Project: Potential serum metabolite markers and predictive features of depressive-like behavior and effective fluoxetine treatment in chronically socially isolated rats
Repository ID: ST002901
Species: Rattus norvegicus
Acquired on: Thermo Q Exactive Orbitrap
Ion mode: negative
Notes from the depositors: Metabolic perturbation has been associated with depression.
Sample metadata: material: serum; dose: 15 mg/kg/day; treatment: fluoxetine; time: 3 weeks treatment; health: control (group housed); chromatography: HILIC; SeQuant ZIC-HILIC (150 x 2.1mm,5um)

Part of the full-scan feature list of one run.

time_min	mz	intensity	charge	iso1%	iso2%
11.06	217.0300	3.5e4	-	-	-
11.06	138.0320	3.3e4	-	-	-
11.06	172.9586	2.7e4	-	-	-
11.06	267.0720	2.5e4	-	-	-
11.06	140.0365	2.3e4	-	-	-
11.06	146.9245	1.9e4	-	-	-
11.06	194.9250	1.8e4	-	-	-
11.06	90.9340	1.1e4	-	-	-
11.06	77.0157	9.5e3	-	-	-
11.11	86.0001	2.3e5	-	-	-
11.11	186.0892	2.2e5	-	-	-
11.11	196.0734	1.6e5	-	-	-
11.11	315.0933	9.3e4	-	-	-
11.11	100.9470	7.7e4	-	-	-
11.11	221.0127	6.6e4	-	-	-
11.11	289.9734	5.0e4	-	-	-
11.11	144.0313	3.5e4	-	-	-
11.11	245.0528	3.3e4	-	-	-
11.11	245.1144	3.3e4	-	-	-
11.11	138.0208	3.2e4	-	-	-
11.11	242.0520	3.0e4	-	-	-
11.11	342.1194	2.9e4	-	-	-
11.11	191.0568	2.8e4	-	-	-
11.11	190.0188	2.3e4	-	-	-
11.16	133.0154	5.4e5	-	-	-
11.16	125.0057	4.5e5	-	-	-
11.16	89.0227	2.8e5	-	-	-
11.16	207.9692	2.6e5	-	-	-
11.16	98.9500	1.7e5	-	-	-
11.16	187.9426	1.0e5	-	-	-
11.16	66.0097	8.5e4	-	-	-
11.16	99.9267	7.4e4	-	-	-
11.16	171.9479	6.8e4	-	-	-
11.16	145.0629	3.3e4	-	-	-
11.16	155.9531	2.8e4	-	-	-
11.16	157.0376	2.4e4	-	-	-
11.16	175.0257	2.0e4	-	-	-
11.22	147.0311	3.6e5	-	-	-
11.22	89.0221	3.3e5	-	-	-
11.22	61.9882	3.2e5	-	-	-
11.22	159.0785	1.1e5	-	-	-
11.22	96.0099	6.1e4	-	-	-
11.22	231.0988	5.5e4	-	-	-
11.22	135.9720	3.9e4	-	-	-
11.22	150.9989	3.9e4	-	-	-
11.22	91.0316	3.7e4	-	-	-
11.22	130.9312	2.3e4	-	-	-
11.22	183.0055	2.2e4	-	-	-
11.27	174.0973	1.3e5	-	-	-
11.27	230.9971	5.3e4	-	-	-
11.38	127.0025	3.3e5	-	-	-
11.38	248.9500	3.2e5	-	-	-
11.38	91.9745	2.6e5	-	-	-
11.38	170.9452	7.7e4	-	-	-
11.43	589.3991	5.4e5	-	-	-
11.43	84.9912	3.7e5	-	-	-
11.43	224.9997	3.6e5	-	-	-
11.43	360.9741	3.5e5	-	-	-
11.43	806.8751	3.3e5	-	-	-
11.43	384.9557	2.9e5	-	-	-
11.43	262.9759	2.6e5	-	-	-
11.43	104.9549	2.5e5	-	-	-
11.43	384.9095	2.2e5	-	-	-
11.43	238.9319	1.9e5	-	-	-
11.43	79.2387	1.8e5	-	-	-
11.43	112.0530	1.8e5	-	-	-
11.43	62.2412	1.6e5	-	-	-
11.43	100.9346	1.5e5	-	-	-
11.43	115.9219	1.3e5	-	-	-
11.43	630.4006	1.3e5	-	-	-
11.43	142.9972	6.3e4	-	-	-
11.43	89.0348	3.5e4	-	-	-
11.49	292.9867	4.7e5	-	-	-
11.49	112.9936	3.6e5	-	-	-
11.49	248.9471	2.7e5	-	-	-
11.49	428.9612	2.7e5	-	-	-
11.49	180.9656	2.5e5	-	-	-
11.49	374.9064	2.2e5	-	-	-
11.49	564.9366	2.1e5	-	-	-
11.49	316.9632	2.1e5	-	-	-
11.49	712.8919	1.9e5	-	-	-
11.49	84.3213	1.8e5	-	-	-
11.49	194.9892	1.7e5	-	-	-
11.49	578.8690	1.6e5	-	-	-
11.49	510.8811	1.6e5	-	-	-
11.49	96.2363	1.5e5	-	-	-
11.49	144.9245	1.5e5	-	-	-
11.49	316.9728	1.5e5	-	-	-
11.49	130.0885	1.4e5	-	-	-
11.49	719.8593	1.4e5	-	-	-
11.49	113.2338	1.3e5	-	-	-
11.49	68.9953	1.2e5	-	-	-
11.49	80.5428	1.0e5	-	-	-
11.49	108.0079	8.4e4	-	-	-
11.49	164.2243	7.3e4	-	-	-
11.49	248.8554	5.7e4	-	-	-
11.54	765.8743	4.9e5	-	-	-
11.54	113.0198	3.1e5	-	-	-
11.54	894.8418	2.7e5	-	-	-
11.54	496.9491	2.5e5	-	-	-
11.54	632.9244	1.9e5	-	-	-
11.54	588.9467	1.7e5	-	-	-
11.54	112.9946	1.5e5	-	-	-
11.54	867.8570	1.5e5	-	-	-
11.54	248.9432	1.4e5	-	-	-
11.54	874.8636	1.4e5	-	-	-
11.54	442.8941	1.4e5	-	-	-
11.54	209.0672	1.0e5	-	-	-
11.54	651.8709	9.6e4	-	-	-
11.54	180.9633	9.3e4	-	-	-
11.54	113.0035	8.3e4	-	-	-
11.54	308.9159	7.1e4	-	-	-
11.54	76.7657	6.8e4	-	-	-
11.54	164.0727	4.7e4	-	-	-
11.60	663.8930	5.5e5	2	46	-
11.60	629.9000	5.0e5	-	-	-
11.60	799.8687	4.4e5	-	-	-
11.60	861.3499	4.3e5	2	112	-
11.60	88.0988	3.5e5	-	-	-
11.60	316.9283	3.2e5	-	-	-
11.60	833.8614	2.2e5	-	-	-
11.60	76.7670	2.1e5	-	-	-
11.60	644.9055	1.9e5	-	-	-
11.60	69.2125	1.8e5	-	-	-
11.60	84.3216	1.5e5	-	-	-
11.60	780.8817	1.4e5	-	-	-
11.60	72.9885	1.4e5	-	-	-
11.60	800.3710	1.3e5	-	-	-
11.60	753.8523	1.2e5	-	-	-
11.60	700.9118	1.2e5	-	-	-
11.60	555.4054	1.0e5	-	-	-
11.60	685.8657	9.7e4	-	-	-
11.60	113.0060	9.3e4	-	-	-
11.60	646.8564	8.3e4	-	-	-
11.60	92.0077	7.9e4	-	-	-
11.60	263.0381	6.5e4	-	-	-
11.60	148.0449	6.4e4	-	-	-
11.60	617.8779	5.0e4	-	-	-
11.65	112.9551	3.0e5	-	-	-
11.65	595.9057	2.0e5	-	-	-
11.65	698.3886	1.9e5	-	-	-
11.65	746.8869	1.6e5	-	-	-
11.65	112.9747	1.6e5	-	-	-
11.65	766.3757	1.5e5	-	-	-
11.65	768.8999	1.2e5	-	-	-
11.65	147.2276	9.9e4	-	-	-
11.65	95.6534	9.4e4	-	-	-
11.65	714.8446	6.8e4	-	-	-
11.65	316.7970	6.0e4	-	-	-
11.65	65.5466	5.8e4	-	-	-
11.65	80.6558	5.6e4	-	-	-
11.71	786.3890	5.6e5	-	-	-
11.71	752.3949	5.5e5	-	-	-
11.71	152.0607	4.5e5	-	-	-
11.71	242.0295	3.7e5	-	-	-
11.71	74.0249	3.4e5	-	-	-
11.71	610.9115	7.4e4	-	-	-
11.71	89.0167	3.5e4	-	-	-
11.76	195.0393	4.5e5	-	-	-
11.76	306.9189	1.9e5	-	-	-
11.76	154.9973	9.0e4	-	-	-
11.76	89.0471	5.7e4	-	-	-
11.87	394.8904	1.6e5	-	-	-
11.87	326.9030	8.7e4	-	-	-
11.92	393.0506	1.4e5	-	-	-
11.92	126.0320	3.0e4	-	-	-
11.98	325.1251	5.0e5	-	-	-
11.98	203.0214	4.6e5	-	-	-
11.98	145.0555	4.0e5	-	-	-
11.98	214.0471	3.6e5	-	-	-
11.98	145.1094	2.0e5	-	-	-
11.98	145.0818	1.7e5	-	-	-
11.98	163.0259	6.0e4	-	-	-
11.98	138.0207	5.3e4	-	-	-
11.98	151.0412	4.6e4	-	-	-
11.98	178.0518	4.4e4	-	-	-
11.98	85.0300	4.4e4	-	-	-
11.98	98.0257	4.3e4	-	-	-
11.98	219.0151	3.7e4	-	-	-
11.98	150.9989	3.6e4	-	-	-
12.03	135.0312	5.0e5	-	-	-
12.03	101.0731	2.8e5	-	-	-
12.03	230.0396	2.4e5	-	-	-
12.03	125.0369	2.2e5	-	-	-
12.03	71.0139	1.8e5	-	-	-
12.03	205.0177	1.3e5	-	-	-
12.03	280.1036	7.6e4	-	-	-
12.03	86.0253	3.4e4	-	-	-
12.08	387.1144	2.0e5	-	-	-
12.08	73.9707	1.4e5	-	-	-
12.08	129.9770	1.0e5	-	-	-
12.08	258.9157	6.5e4	-	-	-
12.08	138.0320	3.9e4	-	-	-
12.14	193.0359	5.0e5	1	8	-
12.14	216.0493	5.0e5	-	-	-
12.14	272.0863	3.8e5	-	-	-
12.14	267.0209	1.7e5	-	-	-
12.14	307.9976	1.5e5	-	-	-
12.14	299.0971	1.1e5	-	-	-
12.14	243.0598	9.4e4	-	-	-
12.14	335.0082	5.9e4	-	-	-
12.14	375.9849	5.9e4	-	-	-
12.14	340.0735	5.9e4	-	-	-
12.19	92.0352	5.6e5	-	-	-
12.19	284.0985	4.0e5	-	-	-
12.19	240.0104	3.5e5	-	-	-
12.19	86.0001	2.2e5	-	-	-
12.19	72.0092	2.0e5	-	-	-
12.19	176.0306	1.9e5	-	-	-
12.19	105.0335	1.6e5	-	-	-
12.19	203.9606	1.2e5	-	-	-
12.19	95.0258	9.6e4	-	-	-
12.19	66.0097	8.8e4	-	-	-
12.19	77.0287	8.7e4	-	-	-
12.19	96.0099	7.4e4	-	-	-
12.19	367.0344	7.1e4	-	-	-
12.19	216.0242	6.2e4	-	-	-
12.19	111.0214	5.7e4	-	-	-
12.19	262.0541	5.0e4	-	-	-
12.19	201.0888	3.4e4	-	-	-
12.19	209.0557	1.7e4	-	-	-
12.19	253.0565	1.6e4	-	-	-
12.19	110.0009	1.6e4	-	-	-
12.25	89.0221	2.6e5	-	-	-
12.25	189.0137	2.5e5	-	-	-
12.25	199.9699	2.2e5	-	-	-
12.25	71.0139	1.8e5	-	-	-
12.25	161.9949	1.2e5	-	-	-
12.25	133.0154	1.1e5	-	-	-
12.25	176.0209	1.0e5	-	-	-
12.25	147.0310	1.0e5	-	-	-
12.25	256.0916	1.0e5	-	-	-
12.25	161.0578	9.5e4	-	-	-
12.25	107.0401	6.7e4	-	-	-
12.25	171.0783	6.4e4	-	-	-
12.25	322.0754	5.3e4	-	-	-
12.25	250.0934	4.8e4	-	-	-
12.25	159.9712	4.2e4	-	-	-
12.25	116.0366	4.1e4	-	-	-
12.25	73.0296	3.7e4	-	-	-
12.25	102.0288	3.2e4	-	-	-
12.25	144.0313	3.2e4	-	-	-
12.25	160.0625	2.3e4	-	-	-
12.25	112.0167	2.3e4	-	-	-
12.25	88.0046	2.2e4	-	-	-
12.25	128.0729	1.5e4	-	-	-
12.25	150.0499	1.4e4	-	-	-
12.25	172.0624	1.3e4	-	-	-
12.25	121.0057	1.3e4	-	-	-
12.25	132.0678	1.3e4	-	-	-
12.25	175.0258	1.3e4	-	-	-
12.25	154.0143	1.3e4	-	-	-
12.25	127.0413	1.2e4	-	-	-
12.30	61.9883	2.8e5	-	-	-
12.30	247.0936	2.5e5	-	-	-
12.30	88.0411	8.4e4	-	-	-
12.30	269.0759	4.4e4	-	-	-
12.30	115.0050	2.6e4	-	-	-
12.30	136.0396	2.4e4	-	-	-
12.30	118.0173	1.5e4	-	-	-
12.36	200.0183	7.5e4	-	-	-
12.36	221.9998	5.0e4	-	-	-
12.36	219.0990	4.7e4	-	-	-
12.36	289.9871	2.0e4	-	-	-
12.36	108.0137	1.1e4	-	-	-
12.41	132.8691	3.3e5	-	-	-
12.41	203.0178	2.8e4	-	-	-
12.41	89.0420	1.5e4	-	-	-
12.41	394.8907	1.2e4	-	-	-
12.41	238.9500	1.0e4	-	-	-
12.41	178.0446	1.0e4	-	-	-
12.41	77.0156	9.6e3	-	-	-
12.41	75.9666	8.5e3	-	-	-
12.46	128.9609	1.3e5	-	-	-
12.46	129.9770	1.2e5	-	-	-
12.46	136.8643	1.1e5	-	-	-
12.46	308.0987	3.8e4	-	-	-
12.46	292.9866	2.6e4	-	-	-
12.46	375.1020	2.1e4	-	-	-
12.46	307.0645	2.0e4	-	-	-
12.46	452.9224	2.0e4	-	-	-
12.46	159.8704	1.7e4	-	-	-
12.46	218.9637	1.7e4	-	-	-
12.46	163.9092	1.4e4	-	-	-
12.46	428.9614	1.1e4	-	-	-
12.46	238.9319	1.0e4	-	-	-
12.46	306.9191	8.5e3	-	-	-
12.52	174.0028	2.8e5	1	4	-
12.52	269.0877	2.6e5	1	10	-
12.52	134.8662	2.5e5	-	-	-
12.52	201.0387	2.4e5	1	6	-
12.52	227.1042	2.1e5	1	12	-
12.52	307.1146	1.9e5	1	11	-
12.52	162.0782	1.6e5	-	-	-
12.52	89.0474	6.9e4	-	-	-
12.52	146.9842	3.3e4	-	-	-
12.52	230.0649	2.5e4	-	-	-
12.52	217.0833	2.3e4	-	-	-
12.52	360.9741	1.9e4	-	-	-
12.52	94.0055	1.4e4	-	-	-
12.52	148.9811	1.3e4	-	-	-
12.52	130.9588	1.3e4	-	-	-
12.52	293.0489	1.2e4	-	-	-
12.52	158.9794	1.0e4	-	-	-
12.52	118.0061	9.9e3	-	-	-
12.52	121.0421	8.7e3	-	-	-
12.52	197.9638	8.4e3	-	-	-
12.57	247.0435	2.6e4	-	-	-
12.57	281.1075	2.4e4	-	-	-
12.57	92.9286	1.6e4	-	-	-
12.57	147.0422	1.1e4	-	-	-
12.57	68.0142	9.5e3	-	-	-
12.63	225.0499	3.7e5	-	-	-
12.63	61.9882	3.4e5	-	-	-
12.63	86.0002	2.1e5	-	-	-
12.63	293.0368	6.7e4	-	-	-
12.63	140.9873	5.2e4	-	-	-
12.63	178.8813	3.6e4	-	-	-
12.63	400.1118	3.5e4	-	-	-
12.63	259.0127	3.4e4	-	-	-
12.63	251.0772	2.8e4	-	-	-
12.63	158.0468	1.8e4	-	-	-
12.63	267.0720	1.8e4	-	-	-
12.63	90.9341	1.6e4	-	-	-
12.63	858.4587	1.1e4	-	-	-
12.69	128.0366	5.3e5	1	5	-
12.69	149.9955	5.3e5	-	-	-
12.69	126.9372	2.5e5	-	-	-
12.69	141.0681	1.7e5	-	-	-
12.69	175.0733	6.4e4	-	-	-
12.69	89.0024	6.1e4	-	-	-
12.69	422.1268	6.0e4	-	-	-
12.69	89.0342	4.6e4	-	-	-
12.69	429.1241	3.4e4	-	-	-
12.69	138.0320	3.3e4	-	-	-
12.69	243.9680	2.9e4	-	-	-
12.69	300.1926	2.8e4	-	-	-
12.69	166.0155	2.1e4	-	-	-
12.69	159.0786	2.0e4	-	-	-
12.69	181.0610	1.4e4	-	-	-
12.69	162.0207	1.2e4	-	-	-
12.69	165.0316	1.0e4	-	-	-
12.74	75.0090	4.3e5	-	-	-
12.74	175.0867	3.0e5	-	-	-
12.74	149.0465	2.9e5	-	-	-
12.74	237.0843	2.7e5	-	-	-
12.74	132.0808	2.3e5	-	-	-
12.74	157.0628	2.1e5	-	-	-
12.74	133.0154	2.1e5	-	-	-
12.74	210.0657	1.8e5	-	-	-
12.74	147.0311	1.3e5	-	-	-
12.74	114.0573	9.2e4	-	-	-
12.74	320.0184	8.7e4	-	-	-
12.74	259.0658	7.9e4	-	-	-
12.74	232.0472	7.6e4	-	-	-
12.74	212.0627	5.1e4	-	-	-
12.74	221.0126	5.0e4	-	-	-
12.74	286.1020	4.8e4	-	-	-
12.74	361.0224	4.5e4	-	-	-
12.74	187.0426	3.8e4	-	-	-
12.74	159.0309	2.2e4	-	-	-
12.74	161.0230	2.2e4	-	-	-
12.74	540.3303	2.0e4	-	-	-
12.74	354.1517	1.9e4	-	-	-
12.74	98.9078	1.4e4	-	-	-
12.74	802.5610	1.3e4	-	-	-
12.74	134.0008	1.3e4	-	-	-
12.74	564.3308	1.3e4	-	-	-
12.74	112.0054	9.9e3	-	-	-
12.74	99.9267	9.7e3	-	-	-
12.74	224.0498	9.5e3	-	-	-
12.80	286.0601	1.5e5	1	9	-
12.80	310.0632	8.9e4	-	-	-
12.80	131.0918	3.8e4	-	-	-
12.80	152.0033	2.8e4	-	-	-
12.80	226.0838	1.8e4	-	-	-
12.80	166.0518	1.1e4	-	-	-
12.80	163.0411	8.7e3	-	-	-
12.85	101.0254	4.7e5	-	-	-
12.85	89.0309	5.3e4	-	-	-
12.85	250.0933	4.2e4	-	-	-
12.85	171.0420	3.9e4	-	-	-
12.85	284.1251	2.9e4	-	-	-
12.85	378.0507	2.8e4	-	-	-
12.85	189.0524	2.2e4	-	-	-
12.85	159.1036	1.2e4	-	-	-
12.85	293.0989	1.1e4	-	-	-
12.85	83.0144	9.6e3	-	-	-
12.91	832.8752	1.9e5	2	84	-
12.91	154.9485	1.9e4	-	-	-
12.91	277.0536	8.5e3	-	-	-
12.96	268.0858	2.2e5	-	-	-
12.96	113.9902	7.0e4	-	-	-
12.96	632.2047	6.7e4	-	-	-
12.96	312.1088	5.1e4	-	-	-
12.96	74.0249	3.5e4	-	-	-
12.96	155.0473	3.3e4	-	-	-
12.96	530.2559	2.9e4	-	-	-
12.96	180.8796	1.6e4	-	-	-
12.96	259.0933	1.4e4	-	-	-
